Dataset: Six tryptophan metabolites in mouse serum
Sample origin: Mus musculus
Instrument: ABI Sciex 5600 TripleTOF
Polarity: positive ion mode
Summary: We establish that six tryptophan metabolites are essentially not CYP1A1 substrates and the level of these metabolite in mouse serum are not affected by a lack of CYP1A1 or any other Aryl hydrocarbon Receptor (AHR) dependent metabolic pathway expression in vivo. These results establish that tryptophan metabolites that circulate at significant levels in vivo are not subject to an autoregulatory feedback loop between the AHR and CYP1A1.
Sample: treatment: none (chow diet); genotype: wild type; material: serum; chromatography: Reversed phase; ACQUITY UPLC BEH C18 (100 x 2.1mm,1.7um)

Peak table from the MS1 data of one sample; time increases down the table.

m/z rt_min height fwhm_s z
137.0589 4.28 2.0e3 13 -
213.0732 4.32 7.1e3 10 -
173.0800 4.32 3.2e3 10 -
141.0903 4.32 1.6e3 16 -
213.0735 4.49 2.7e3 10 -
360.0687 4.58 3.4e3 8 -
183.0620 4.71 6.1e3 10 -
246.1692 4.71 5.2e3 10 1
125.0589 4.71 2.0e3 13 -
202.0467 4.75 9.7e3 10 1
180.0648 4.75 5.7e3 16 -
275.1459 4.75 4.5e3 8 -
253.1037 4.75 2.4e3 13 -
211.0938 4.84 3.2e3 13 -
257.0990 4.88 1.4e3 13 -
349.1834 4.97 5.3e3 8 -
245.1355 5.01 1.5e3 13 1
144.1015 5.01 1.5e3 18 -
209.0779 5.05 2.0e3 10 -
241.1039 5.05 1.7e3 8 -
227.0888 5.18 2.0e4 10 1
187.0961 5.18 1.1e4 10 1
183.1012 5.27 1.4e3 8 -
227.0890 5.35 8.0e3 10 -
187.0959 5.35 4.3e3 8 -
209.0782 5.48 3.3e4 8 -
123.0802 5.48 3.9e3 8 1
169.0858 5.48 2.3e3 8 -
151.0750 5.48 2.1e3 13 -
141.0909 5.48 2.0e3 10 -
258.0181 5.48 1.8e3 10 -
289.1616 5.57 2.9e3 10 1
285.1313 5.61 1.6e4 8 1
227.1275 5.61 5.4e3 10 -
245.1382 5.61 3.5e3 13 -
316.0611 5.61 1.5e3 16 -
547.9141 5.70 1.3e5 8 -
547.5803 5.70 6.7e4 8 -
363.1989 5.70 4.0e3 10 -
820.8660 5.74 2.6e5 8 2
831.8575 5.74 2.8e4 8 -
565.2174 5.74 1.0e4 10 -
847.3220 5.74 6.4e3 8 -
227.0887 5.74 3.3e3 13 -
197.0782 6.00 1.4e4 10 -
333.1880 6.04 3.1e3 10 1
255.1194 6.09 2.0e3 8 -
241.1044 6.26 2.4e4 8 1
201.1119 6.26 1.4e4 8 1
476.2251 6.30 1.6e3 13 -
241.1044 6.43 1.3e4 10 -
255.1201 6.43 4.5e3 10 -
197.1168 6.43 3.9e3 10 -
377.2141 6.48 3.4e3 10 1
451.2506 6.48 3.2e3 10 -
241.1041 6.65 6.0e4 10 -
201.1117 6.65 7.5e3 23 -
313.0604 6.65 3.9e3 16 -
495.2760 6.78 2.1e3 10 1
421.2399 6.82 2.7e3 13 1
223.0944 6.82 2.6e3 10 -
347.2039 6.91 1.6e3 16 1
441.1157 7.04 4.7e3 10 -
539.3035 7.04 1.5e3 16 -
465.2664 7.12 2.5e3 13 1
423.7033 7.21 2.4e3 8 -
283.0499 7.25 3.5e3 13 -
211.0935 7.30 7.0e4 8 -
171.1010 7.30 6.4e4 8 1
125.0954 7.30 4.5e4 8 -
233.0755 7.30 8.5e3 8 -
153.0906 7.30 7.1e3 8 -
143.1058 7.30 7.0e3 8 -
321.1303 7.30 1.6e3 16 -
215.1274 7.43 2.9e4 16 1
313.1616 7.43 7.4e3 13 -
256.1230 7.43 7.0e3 13 -
195.0987 7.43 4.2e3 10 -
311.1467 7.43 2.7e3 8 -
286.0496 7.43 2.3e3 13 -
509.2917 7.43 1.9e3 13 -
233.1377 7.51 8.0e3 10 1
509.2315 7.51 4.5e3 13 -
518.1788 7.51 3.6e3 13 -
185.1141 7.51 3.0e3 10 -
327.0756 7.51 2.6e3 10 -
269.1353 7.51 2.0e3 21 -
255.1197 7.56 4.2e4 18 -
211.1318 7.56 1.7e3 8 -
553.3187 7.69 1.5e3 13 -
195.0990 7.73 3.5e3 16 -
977.4941 7.81 1.4e4 8 -
977.2430 7.81 1.2e4 8 2
977.9951 7.81 5.6e3 8 -
983.2387 7.81 4.0e3 8 -
982.4866 7.81 2.8e3 8 2
267.1196 8.16 2.1e3 16 1
237.1088 8.20 3.4e3 10 -
311.1457 8.20 1.7e3 8 -
283.1506 8.25 1.7e3 10 -
